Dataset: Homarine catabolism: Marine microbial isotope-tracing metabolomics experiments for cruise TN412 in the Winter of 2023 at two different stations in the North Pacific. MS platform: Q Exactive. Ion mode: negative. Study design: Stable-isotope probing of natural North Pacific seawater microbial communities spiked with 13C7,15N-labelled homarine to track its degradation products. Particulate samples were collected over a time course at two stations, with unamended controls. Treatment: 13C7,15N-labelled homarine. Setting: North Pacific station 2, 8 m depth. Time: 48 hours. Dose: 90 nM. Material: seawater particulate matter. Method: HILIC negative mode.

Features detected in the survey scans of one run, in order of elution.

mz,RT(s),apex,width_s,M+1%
186.067,1185,4.0e4,6,-
61.017,1187,3.1e5,8,-
142.962,1187,3.9e4,41,-
178.915,1188,3.9e4,10,-
265.910,1189,4.0e4,11,-
119.048,1189,4.0e4,21,-
140.046,1190,2.4e5,7,-
94.029,1190,2.2e5,7,-
113.035,1190,2.1e5,9,-
107.037,1190,1.1e5,9,-
146.054,1190,1.0e5,22,-
115.014,1190,9.5e4,6,-
84.044,1190,8.8e4,31,-
155.045,1190,6.9e4,22,-
146.046,1190,6.7e4,10,-
168.077,1190,5.9e4,14,-
149.071,1190,5.2e4,17,-
172.070,1190,4.4e4,21,-
176.065,1190,4.3e4,28,-
237.089,1190,4.2e4,27,-
126.066,1190,4.2e4,10,-
240.089,1190,4.1e4,30,-
119.043,1190,4.1e4,8,-
80.024,1190,4.0e4,7,-
246.100,1190,3.9e4,7,-
104.024,1191,1.4e5,6,-
178.062,1191,1.3e5,73,-
127.050,1191,1.1e5,7,-
116.034,1191,5.2e4,14,-
164.057,1191,4.6e4,29,-
170.047,1191,4.2e4,14,-
230.068,1191,3.9e4,7,-
207.088,1192,6.9e4,12,-
61.037,1193,3.9e4,7,-
117.020,1194,1.4e5,18,-
133.059,1194,1.3e5,13,-
217.084,1194,4.5e4,6,-
222.930,1194,4.5e4,58,-
92.013,1194,4.1e4,12,-
133.984,1197,1.6e5,39,-
215.068,1197,4.1e4,14,-
112.998,1198,5.1e4,30,-
102.055,1199,4.5e4,69,-
61.017,1200,2.6e5,6,-
61.036,1200,8.3e4,7,-
78.918,1200,4.0e4,46,-
199.073,1201,6.0e4,15,-
61.003,1201,6.5e4,6,-
168.041,1201,5.2e4,26,-
241.084,1201,4.9e4,54,-
249.970,1201,4.2e4,9,-
214.081,1202,9.4e4,15,-
93.020,1202,5.1e4,29,-
144.019,1202,4.0e4,8,-
132.039,1203,3.9e4,46,-
121.028,1204,9.2e4,68,-
207.953,1207,4.0e4,46,-
61.017,1208,2.6e5,7,-
61.003,1208,9.0e4,12,-
208.950,1209,5.5e4,29,-
136.014,1210,4.7e4,25,-
274.909,1210,4.6e4,33,-
157.011,1210,3.9e4,6,-
76.987,1211,3.8e5,8,-
84.019,1211,2.0e5,5,-
156.041,1211,4.9e4,38,-
66.017,1211,4.4e4,23,-
124.014,1211,4.3e4,6,-
152.082,1214,5.2e4,55,-
119.060,1215,1.3e5,83,-
217.073,1215,6.0e4,119,-
61.004,1215,5.7e4,14,-
123.067,1215,5.7e4,25,-
149.082,1215,5.0e4,16,-
322.919,1215,4.6e4,21,-
192.077,1215,4.3e4,13,-
63.999,1216,6.8e4,78,-
242.105,1218,5.2e4,30,-
174.974,1218,5.1e4,20,-
61.017,1219,2.6e5,9,-
155.036,1219,7.5e4,23,-
61.004,1219,6.7e4,7,-
188.094,1219,5.6e4,13,-
168.077,1219,5.4e4,36,-
119.048,1219,4.9e4,21,-
108.032,1219,4.9e4,38,-
230.068,1219,4.6e4,23,-
265.910,1219,4.0e4,10,-
214.080,1220,9.7e4,70,-
178.073,1220,4.9e4,29,-
254.913,1220,4.9e4,11,-
181.073,1220,4.5e4,18,-
61.037,1220,4.1e4,7,-
172.070,1220,4.1e4,15,-
134.981,1225,1.8e5,147,-
255.100,1225,5.2e4,7,-
88.003,1225,4.8e4,7,-
122.054,1226,5.9e4,46,-
83.032,1226,5.1e4,23,-
211.073,1226,4.9e4,4,-
69.016,1226,4.8e4,7,-
164.057,1226,4.7e4,4,-
212.236,1226,4.6e4,25,-
109.003,1226,4.3e4,27,-
206.068,1226,4.3e4,20,-
194.057,1226,4.3e4,17,-
240.089,1226,3.9e4,26,-
61.001,1229,2.7e5,8,-
261.913,1230,5.2e4,13,-
122.967,1230,4.1e4,34,-
135.038,1231,5.3e4,16,-
274.910,1232,4.1e4,7,-
68.024,1232,3.9e4,10,-
61.017,1233,2.5e5,7,-
131.043,1234,4.6e4,172,-
217.073,1235,5.7e4,24,-
124.014,1235,3.9e4,20,-
61.037,1236,4.6e4,20,-
95.979,1236,4.4e4,6,-
265.910,1236,4.4e4,9,-
197.083,1236,4.0e4,11,-
61.036,1237,6.7e4,56,-
173.977,1237,4.5e4,47,-
139.062,1237,3.9e4,22,-
206.068,1237,3.9e4,11,-
134.054,1238,5.1e4,10,-
180.041,1238,4.4e4,12,-
66.017,1238,4.3e4,11,-
92.013,1239,5.0e4,21,-
103.029,1239,4.9e4,80,-
237.089,1239,4.3e4,25,-
215.068,1239,4.0e4,18,-
196.062,1240,7.2e4,7,-
239.105,1240,4.6e4,24,-
153.066,1240,4.2e4,37,-
244.084,1240,4.2e4,24,-
272.924,1241,7.1e4,175,-
189.041,1241,4.3e4,16,-
213.089,1242,6.0e4,9,-
188.094,1242,4.6e4,12,-
186.067,1242,3.9e4,25,-
109.941,1243,1.1e5,59,-
215.094,1243,4.1e4,59,-
125.071,1243,5.9e4,15,-
141.965,1243,4.2e4,10,-
119.048,1246,4.2e4,35,-
133.984,1247,1.6e5,123,-
61.004,1247,6.8e4,15,-
123.067,1247,5.5e4,26,-
222.930,1247,5.5e4,33,-
83.032,1247,5.3e4,14,-
126.066,1247,5.0e4,20,-
236.915,1247,4.8e4,7,-
61.010,1247,4.0e4,22,-
61.001,1248,3.0e5,8,-
208.950,1248,4.6e4,18,-
211.912,1249,5.7e4,8,-
263.912,1249,4.7e4,9,-
212.236,1250,4.0e4,8,-
108.032,1251,5.2e4,22,-
107.060,1251,4.6e4,23,-
242.105,1251,4.0e4,25,-
61.017,1252,2.8e5,14,-
245.914,1252,4.6e4,14,-
138.019,1253,4.4e4,18,-
137.046,1254,1.5e5,39,-
160.062,1254,1.4e5,27,-
148.062,1254,6.3e4,39,-
170.047,1254,5.0e4,57,-
189.041,1254,4.7e4,12,-
153.066,1254,4.7e4,14,-
136.014,1254,4.6e4,21,-
122.024,1254,4.2e4,43,-
69.016,1254,4.1e4,6,-
192.089,1254,3.9e4,13,-
280.906,1255,5.0e4,43,-
117.091,1255,4.7e4,92,-
66.017,1255,4.7e4,28,-
203.929,1255,4.0e4,15,-
187.073,1256,4.1e4,7,-
96.032,1256,3.9e4,19,-
177.078,1257,2.7e5,155,-
165.077,1257,1.3e5,31,-
61.027,1257,6.5e4,47,-
167.045,1257,5.9e4,12,-
239.105,1257,5.1e4,26,-
132.039,1257,5.0e4,8,-
181.073,1257,4.3e4,5,-
108.027,1257,4.0e4,6,-
149.071,1257,3.9e4,8,-
61.004,1258,5.7e4,8,-
88.003,1259,4.2e4,7,-
174.941,1260,8.2e4,8,-
131.060,1260,4.8e4,7,-
121.029,1261,1.1e5,20,-
61.027,1261,5.5e4,7,-
207.953,1262,3.9e4,16,-
142.962,1265,4.0e4,9,-
180.041,1267,5.6e4,6,-
137.071,1267,4.8e4,25,-
